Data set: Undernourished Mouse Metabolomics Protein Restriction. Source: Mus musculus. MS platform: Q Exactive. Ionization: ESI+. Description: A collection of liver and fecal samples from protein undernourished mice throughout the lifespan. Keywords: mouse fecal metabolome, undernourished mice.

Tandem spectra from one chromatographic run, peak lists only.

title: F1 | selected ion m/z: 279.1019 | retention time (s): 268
# Ion m/z;norm. int.
279.1014;100
149.0278;70
219.0631;34
201.0523;28
173.0564;7
216.1375;5
197.1229;4
215.1343;4
97.0676;4
161.1013;4
$$$$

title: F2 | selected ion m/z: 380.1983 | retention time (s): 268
# Ion m/z;norm. int.
107.0523;100
380.1965;54
274.1512;43
108.0839;37
168.1071;35
214.1286;23
79.0565;12
97.0679;8
81.0726;8
291.2039;7
$$$$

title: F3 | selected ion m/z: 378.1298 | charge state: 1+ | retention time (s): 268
# Ion m/z;norm. int.
86.0989;100
72.0829;96
163.0436;90
120.0844;71
181.0550;59
185.1702;46
189.0595;34
213.1667;33
95.0883;29
219.1557;24
$$$$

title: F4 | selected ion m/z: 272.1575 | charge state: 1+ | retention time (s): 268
# Ion m/z;norm. int.
111.0473;100
255.1299;46
167.1116;45
209.1233;20
121.1048;13
109.0682;12
139.1161;11
237.1192;9
219.1078;7
173.1012;6
$$$$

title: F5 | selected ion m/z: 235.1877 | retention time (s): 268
# Ion m/z;norm. int.
86.0989;100
235.1875;21
218.1168;11
58.0671;5
156.0779;4
174.0893;3
112.0506;2
111.0472;2
$$$$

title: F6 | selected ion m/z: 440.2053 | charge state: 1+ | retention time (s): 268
# Ion m/z;norm. int.
147.0483;100
309.1058;17
119.0527;12
97.0312;4
91.0569;3
165.0594;3
107.0521;2
123.0476;2
$$$$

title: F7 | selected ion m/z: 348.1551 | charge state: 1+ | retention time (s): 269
# Ion m/z;norm. int.
225.0975;100
285.1203;73
107.0522;71
267.1096;25
207.0865;15
131.0530;11
295.1055;11
249.0976;9
109.0677;9
169.0913;8
$$$$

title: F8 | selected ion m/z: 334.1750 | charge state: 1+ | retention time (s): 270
# Ion m/z;norm. int.
281.1252;100
133.0687;79
107.0523;67
145.0692;41
187.0809;22
205.0920;22
123.0477;18
161.0645;17
263.1140;13
159.0854;11
$$$$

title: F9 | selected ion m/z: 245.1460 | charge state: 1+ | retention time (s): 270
# Ion m/z;norm. int.
245.1457;100
125.0998;87
97.1041;75
55.0562;72
189.1174;67
83.0879;46
227.1344;43
57.0354;31
107.0885;27
79.0565;19
$$$$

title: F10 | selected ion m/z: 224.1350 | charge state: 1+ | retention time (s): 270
# Ion m/z;norm. int.
224.1345;100
93.0726;68
165.0593;36
121.0683;26
79.0565;23
91.0568;19
58.0670;15
119.0525;9
60.0828;7
113.9670;7
$$$$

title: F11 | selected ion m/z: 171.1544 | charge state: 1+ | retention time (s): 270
# Ion m/z;norm. int.
72.0465;100
89.0735;94
171.1541;92
83.0879;38
111.0837;36
55.0561;34
148.9813;26
125.0998;21
130.9703;13
89.9425;12
$$$$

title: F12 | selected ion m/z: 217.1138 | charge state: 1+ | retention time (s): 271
# Ion m/z;norm. int.
173.0859;100
217.1133;95
111.0473;95
155.0748;88
83.0516;53
55.0561;37
199.1541;28
101.0628;26
89.0623;19
129.0586;14
$$$$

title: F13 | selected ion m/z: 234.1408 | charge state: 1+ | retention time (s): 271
# Ion m/z;norm. int.
217.1133;100
173.0859;39
111.0473;31
155.0748;30
83.0515;17
199.1019;10
55.0561;9
101.0627;7
89.0623;6
88.0244;4
$$$$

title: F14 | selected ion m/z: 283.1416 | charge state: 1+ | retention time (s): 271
# Ion m/z;norm. int.
123.0476;100
107.0522;62
133.0687;53
283.1404;33
175.0804;15
121.0685;13
105.0730;11
149.0641;11
145.0691;10
131.0530;7
$$$$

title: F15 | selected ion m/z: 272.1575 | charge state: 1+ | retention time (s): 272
# Ion m/z;norm. int.
111.0474;100
255.1297;51
167.1115;47
209.1236;18
121.1046;17
109.0683;14
139.1158;12
123.1206;11
237.1194;9
219.1082;9
$$$$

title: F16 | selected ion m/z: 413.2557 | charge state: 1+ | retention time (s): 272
# Ion m/z;norm. int.
182.1229;100
122.1000;83
307.2103;78
107.0523;40
247.1873;27
413.2540;24
277.0424;24
164.1123;13
283.1190;13
153.0225;10
$$$$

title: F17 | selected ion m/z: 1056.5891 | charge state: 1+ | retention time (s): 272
# Ion m/z;norm. int.
70.0672;100
155.0860;60
284.1322;48
127.0903;29
86.0989;24
72.0829;24
102.0580;12
843.4691;10
256.1363;10
397.2195;9
$$$$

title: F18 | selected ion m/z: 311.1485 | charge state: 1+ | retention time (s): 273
# Ion m/z;norm. int.
130.0690;100
294.1211;74
107.0523;35
234.0983;25
206.1029;9
188.0760;7
200.0764;7
146.0643;5
144.0853;5
158.0650;4
$$$$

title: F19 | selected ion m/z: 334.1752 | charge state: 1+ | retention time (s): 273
# Ion m/z;norm. int.
281.1248;100
133.0687;77
107.0521;64
123.0478;37
189.0979;33
159.0850;32
99.0470;26
145.0690;25
97.0677;25
187.0808;21
$$$$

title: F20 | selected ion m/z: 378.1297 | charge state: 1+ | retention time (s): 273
# Ion m/z;norm. int.
147.0484;100
163.0436;58
67.0563;35
79.0565;34
97.0675;33
181.0542;32
153.0953;26
120.0842;26
189.0604;25
81.0721;25
$$$$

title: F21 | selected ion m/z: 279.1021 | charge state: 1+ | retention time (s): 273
# Ion m/z;norm. int.
279.1015;100
149.0279;68
219.0634;40
201.0524;29
173.0567;6
57.0718;4
121.0318;3
105.0729;2
150.0809;2
146.1229;2
$$$$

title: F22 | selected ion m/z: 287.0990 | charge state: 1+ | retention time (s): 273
# Ion m/z;norm. int.
287.0994;100
167.0388;94
147.0483;51
119.0528;12
91.0570;6
95.0523;6
228.1897;5
97.0677;5
67.0561;5
185.7905;5
$$$$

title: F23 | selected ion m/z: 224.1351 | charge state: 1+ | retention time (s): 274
# Ion m/z;norm. int.
224.1347;100
93.0726;72
165.0595;38
79.0565;22
121.0683;20
91.0569;18
58.0670;13
60.0827;9
119.0526;8
113.9671;7
$$$$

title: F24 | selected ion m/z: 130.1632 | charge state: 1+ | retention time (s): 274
# Ion m/z;norm. int.
130.1630;100
88.1147;46
87.0067;18
74.0986;10
74.0258;8
57.0718;7
78.0011;5
113.9673;5
84.0833;4
89.9425;4
$$$$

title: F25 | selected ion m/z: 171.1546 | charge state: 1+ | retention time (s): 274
# Ion m/z;norm. int.
171.1543;100
89.0736;96
72.0466;88
83.0881;30
111.0839;28
55.0562;28
148.9819;23
89.9427;16
130.9704;14
125.0998;12
$$$$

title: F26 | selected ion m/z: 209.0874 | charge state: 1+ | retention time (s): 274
# Ion m/z;norm. int.
149.0641;100
106.0445;74
121.0683;67
91.0570;48
177.0596;28
93.0363;25
153.0955;21
109.0681;20
125.0635;19
103.0574;17
$$$$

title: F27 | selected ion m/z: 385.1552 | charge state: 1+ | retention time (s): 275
# Ion m/z;norm. int.
180.1072;100
303.1791;42
124.0794;24
138.0952;7
120.0842;5
121.0921;4
96.0837;4
116.0743;3
162.0960;2
$$$$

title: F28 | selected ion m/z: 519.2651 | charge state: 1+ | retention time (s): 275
# Ion m/z;norm. int.
288.1312;100
272.1364;28
138.0953;26
382.1762;24
107.0523;15
519.2650;11
123.0480;11
120.0844;8
154.0910;7
276.1302;6
$$$$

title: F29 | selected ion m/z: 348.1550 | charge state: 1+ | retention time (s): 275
# Ion m/z;norm. int.
295.1050;100
267.1091;42
123.0477;25
313.1158;23
249.0983;22
221.1028;15
107.0524;14
225.0975;13
136.0658;9
277.0938;7
$$$$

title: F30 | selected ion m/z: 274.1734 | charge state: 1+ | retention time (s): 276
# Ion m/z;norm. int.
239.1346;100
113.0629;82
193.1280;62
111.0839;53
111.0472;50
257.1452;50
101.0627;47
221.1232;39
211.1392;36
151.1164;27
$$$$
